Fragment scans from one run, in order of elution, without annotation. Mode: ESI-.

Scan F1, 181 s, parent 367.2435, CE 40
DOMINANT [>25%]:
61.9872 301.7682 301.8000

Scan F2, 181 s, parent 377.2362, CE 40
DOMINANT [>25%]:
281.2486
INTERMEDIATE [5-25%]:
114.3705 149.7012 171.1690

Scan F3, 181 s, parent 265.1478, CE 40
DOMINANT [>25%]:
96.9589 265.1478
MINOR [<5%]:
150.8650 239.1912

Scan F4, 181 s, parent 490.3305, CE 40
DOMINANT [>25%]:
78.9579 301.8062 490.3314
INTERMEDIATE [5-25%]:
140.0116 193.1280 196.0375 301.7707

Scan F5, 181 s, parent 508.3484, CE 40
DOMINANT [>25%]:
61.9870 182.9405
INTERMEDIATE [5-25%]:
64.0798 121.8724

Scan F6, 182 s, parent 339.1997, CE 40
DOMINANT [>25%]:
183.0114 339.2006
INTERMEDIATE [5-25%]:
301.7913
MINOR [<5%]:
278.0070

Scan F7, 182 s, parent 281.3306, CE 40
DOMINANT [>25%]:
281.2483
MINOR [<5%]:
281.3233

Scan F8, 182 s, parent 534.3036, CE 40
DOMINANT [>25%]:
312.2907
INTERMEDIATE [5-25%]:
301.7819 301.8180 487.2154

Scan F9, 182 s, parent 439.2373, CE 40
DOMINANT [>25%]:
59.0127 439.2410
INTERMEDIATE [5-25%]:
235.0051 281.2503 301.8034 349.2880

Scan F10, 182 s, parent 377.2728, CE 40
DOMINANT [>25%]:
281.2490
INTERMEDIATE [5-25%]:
53.9296 130.9559 301.7926

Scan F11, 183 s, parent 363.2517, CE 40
DOMINANT [>25%]:
281.2485 363.2513
INTERMEDIATE [5-25%]:
59.0125
MINOR [<5%]:
144.9638 301.7837

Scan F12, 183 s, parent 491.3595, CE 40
DOMINANT [>25%]:
60.4416 103.7032 124.5748 147.5938 301.8082 339.2229 340.8871

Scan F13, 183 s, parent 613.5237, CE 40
DOMINANT [>25%]:
281.2482
INTERMEDIATE [5-25%]:
301.7954
MINOR [<5%]:
52.8699 59.3668 60.3489 120.7474 169.6552 223.6335

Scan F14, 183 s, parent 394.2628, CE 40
DOMINANT [>25%]:
61.9871 301.7962
INTERMEDIATE [5-25%]:
59.0125 63.0070

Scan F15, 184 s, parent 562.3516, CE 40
DOMINANT [>25%]:
59.0128 115.0387 301.7922
INTERMEDIATE [5-25%]:
61.9871 78.9576 194.2386 275.9906 277.3170 464.3159

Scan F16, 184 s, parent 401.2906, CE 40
DOMINANT [>25%]:
62.9196 83.9356 146.8079 199.8210 301.7877

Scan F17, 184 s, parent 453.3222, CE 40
DOMINANT [>25%]:
59.0126 301.7987
INTERMEDIATE [5-25%]:
50.8733 54.3801 54.7572 60.3952 61.1277 62.1962 260.5421

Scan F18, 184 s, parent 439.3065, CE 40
DOMINANT [>25%]:
59.0127 61.9869 62.0189 157.8590 168.2170 301.7970

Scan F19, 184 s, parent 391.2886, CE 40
DOMINANT [>25%]:
59.0125
MINOR [<5%]:
301.7931 331.2687

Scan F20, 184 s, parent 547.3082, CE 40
DOMINANT [>25%]:
96.9590 465.3039
MINOR [<5%]:
129.9416 215.9072 301.7733 301.8100 416.7613 547.3096

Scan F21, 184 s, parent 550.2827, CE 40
DOMINANT [>25%]:
96.9588 465.3041 550.2818
INTERMEDIATE [5-25%]:
61.9871 466.3084
MINOR [<5%]:
224.2735 301.7863

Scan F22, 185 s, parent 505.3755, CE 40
DOMINANT [>25%]:
59.0125
INTERMEDIATE [5-25%]:
57.9223 58.0555 178.9681 301.7856 445.3548

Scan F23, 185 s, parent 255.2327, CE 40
DOMINANT [>25%]:
255.2327
MINOR [<5%]:
219.8445

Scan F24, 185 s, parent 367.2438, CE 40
DOMINANT [>25%]:
254.8538 300.9657 301.7746 301.8173 302.0791

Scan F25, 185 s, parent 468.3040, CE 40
DOMINANT [>25%]:
96.9588 98.9546 468.3063
INTERMEDIATE [5-25%]:
98.9628
MINOR [<5%]:
52.0333 64.8985 81.9520 129.0534 145.0800 168.8231 174.0434 301.7947 408.9547

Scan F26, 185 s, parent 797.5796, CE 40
DOMINANT [>25%]:
96.9588 465.3054
INTERMEDIATE [5-25%]:
76.0074 126.0928 146.9133 301.7935 333.0733 506.7626

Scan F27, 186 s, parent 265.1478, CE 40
DOMINANT [>25%]:
96.9588 265.1479
MINOR [<5%]:
65.0684 208.9179 215.9028

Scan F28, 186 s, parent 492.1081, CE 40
DOMINANT [>25%]:
184.8754 202.8865 220.8528 301.7813 456.1309 492.1083
INTERMEDIATE [5-25%]:
87.9765 166.8650 214.0351 357.3793

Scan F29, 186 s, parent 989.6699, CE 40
DOMINANT [>25%]:
96.9589 465.3044
MINOR [<5%]:
86.0218 99.9302 301.7781 912.1058

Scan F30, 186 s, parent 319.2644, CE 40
DOMINANT [>25%]:
319.2640
MINOR [<5%]:
59.0126 71.0664 119.0590 141.9020 301.2525 301.8008

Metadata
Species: Homo sapiens; Rickettsia parkeri
Instrument: Thermo Q Exactive HF hybrid Orbitrap
Preparation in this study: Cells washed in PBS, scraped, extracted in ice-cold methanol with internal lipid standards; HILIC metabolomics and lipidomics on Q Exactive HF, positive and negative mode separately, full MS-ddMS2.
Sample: treatment: Rickettsia parkeri infection; time: 4 days; material: A549 cells; strain: A549
Data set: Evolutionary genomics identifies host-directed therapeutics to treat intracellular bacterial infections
